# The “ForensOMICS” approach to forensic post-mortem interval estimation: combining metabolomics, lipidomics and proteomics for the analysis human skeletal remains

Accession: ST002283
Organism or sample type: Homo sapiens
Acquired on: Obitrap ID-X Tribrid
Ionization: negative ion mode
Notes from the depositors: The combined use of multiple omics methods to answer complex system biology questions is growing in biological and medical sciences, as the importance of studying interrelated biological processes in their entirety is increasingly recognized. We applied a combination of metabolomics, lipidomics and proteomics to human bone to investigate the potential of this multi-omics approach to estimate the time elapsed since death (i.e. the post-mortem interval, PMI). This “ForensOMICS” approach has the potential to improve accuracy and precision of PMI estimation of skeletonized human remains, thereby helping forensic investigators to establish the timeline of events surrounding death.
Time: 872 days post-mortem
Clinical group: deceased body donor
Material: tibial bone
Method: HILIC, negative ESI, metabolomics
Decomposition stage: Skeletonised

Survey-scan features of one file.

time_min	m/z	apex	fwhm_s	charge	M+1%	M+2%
5.33	705.443	4.4e4	7	1	56	-
5.34	715.472	2.8e5	7	1	47	16
5.34	699.449	6.2e4	5	1	55	-
5.34	677.467	5.6e4	6	1	33	-
5.34	845.426	5.1e4	6	1	31	-
5.35	625.502	1.1e5	6	-	-	-
5.35	664.475	5.5e4	7	1	37	-
5.36	365.341	1.4e5	7	1	29	-
5.36	635.523	1.3e5	7	1	43	17
5.37	439.250	5.5e4	7	1	38	-
5.39	671.599	4.5e4	7	1	44	-
5.40	1189.751	5.9e4	5	1	74	-
5.44	881.521	5.7e4	7	-	-	-
5.45	813.535	1.4e5	7	1	45	18
5.45	1191.765	7.8e4	5	1	75	36
5.45	581.455	7.3e4	17	1	44	-
5.50	479.372	1.1e5	6	1	36	-
5.50	678.401	7.6e4	8	1	40	-
5.51	581.415	1.3e5	8	1	43	-
5.51	446.375	1.3e5	7	1	32	-
5.52	554.396	1.3e5	7	1	40	32
5.55	863.711	7.1e4	14	1	68	32
5.55	871.651	7.1e4	7	1	62	-
5.55	977.799	4.6e4	15	1	60	-
5.56	577.445	1.7e5	13	1	44	-
5.56	599.427	5.4e4	6	1	42	-
5.57	677.521	7.1e4	7	1	39	-
5.60	573.450	1.7e5	21	1	41	-
5.62	554.441	8.6e4	5	-	-	-
5.63	481.424	9.9e4	6	1	34	-
5.63	412.121	6.4e4	60	-	-	-
5.63	599.466	5.1e4	9	1	48	-
5.64	640.423	1.3e5	5	-	-	-
5.64	730.328	6.7e4	84	-	-	-
5.64	652.550	4.6e4	8	-	-	-
5.65	516.417	1.8e5	6	1	39	44
5.65	594.434	5.1e4	12	-	-	-
5.65	629.513	4.6e4	8	1	54	-
5.67	526.446	3.3e5	6	1	34	8
5.67	543.436	2.0e5	6	1	34	-
5.68	603.497	8.9e4	7	1	49	-
5.68	641.426	5.1e4	6	-	-	-
5.69	773.376	7.5e4	62	-	-	-
5.69	553.445	7.2e4	6	-	-	-
5.70	839.713	5.1e4	7	1	62	-
5.70	624.519	4.9e4	6	-	-	-
5.70	731.329	4.5e4	30	-	-	-
5.71	507.440	3.1e5	7	1	39	-
5.72	721.548	2.5e5	6	1	36	13
5.72	625.443	1.7e5	16	1	41	11
5.72	889.722	1.4e5	10	1	65	-
5.72	725.606	9.4e4	43	-	-	-
5.72	742.506	7.6e4	8	1	49	-
5.72	856.591	6.2e4	9	1	70	-
5.72	722.591	5.7e4	6	-	-	-
5.72	700.526	5.3e4	7	1	47	-
5.72	564.534	4.9e4	6	1	46	-
5.73	800.542	2.2e5	7	-	-	-
5.73	1003.814	1.0e5	8	1	61	37
5.73	961.768	5.6e4	8	1	79	-
5.74	680.581	5.8e4	10	1	59	-
5.75	409.309	1.1e5	6	1	28	-
5.75	693.430	1.0e5	8	1	53	-
5.75	593.432	8.5e4	7	-	-	-
5.79	542.432	1.6e5	11	-	-	-
5.79	607.528	1.2e5	7	1	46	-
5.80	552.461	2.8e5	10	1	33	-
5.80	569.451	1.6e5	13	-	-	-
5.80	887.694	1.2e5	39	-	-	-
5.80	666.438	8.7e4	11	-	-	-
5.81	693.486	5.6e4	6	-	-	-
5.82	596.498	4.9e4	5	1	61	-
5.83	570.455	5.9e4	10	-	-	-
5.84	697.572	4.6e4	18	-	-	-
5.87	706.597	1.3e5	7	1	52	14
5.87	765.574	6.4e4	8	1	43	-
5.87	607.471	5.1e4	16	-	-	-
5.88	696.567	8.9e4	7	-	-	-
5.89	801.535	2.0e5	6	1	46	13
5.89	574.283	5.0e4	5	1	46	51
5.90	937.509	4.5e4	6	1	47	-
5.91	643.440	2.5e5	5	1	35	15
5.91	534.487	1.6e5	7	1	39	8
5.91	579.460	9.0e4	6	1	40	-
5.91	595.467	8.8e4	13	1	40	-
5.91	869.521	8.3e4	7	1	47	-
5.92	578.478	1.6e5	12	-	-	-
5.92	568.450	9.8e4	15	-	-	-
5.92	560.502	9.5e4	6	1	31	-
5.92	593.513	6.4e4	7	1	38	-
5.92	660.431	5.6e4	4	1	39	-
5.92	692.454	5.1e4	11	-	-	-
5.93	712.489	8.8e4	6	1	47	17
5.95	894.544	7.5e4	6	1	54	-
5.97	549.450	5.4e4	17	-	-	-
5.98	624.519	5.5e4	7	1	39	-
5.99	578.440	1.0e5	8	1	24	-
5.99	445.258	1.0e5	128	-	-	-
5.99	517.298	7.3e4	48	-	-	-
6.00	603.497	1.3e5	10	-	-	-
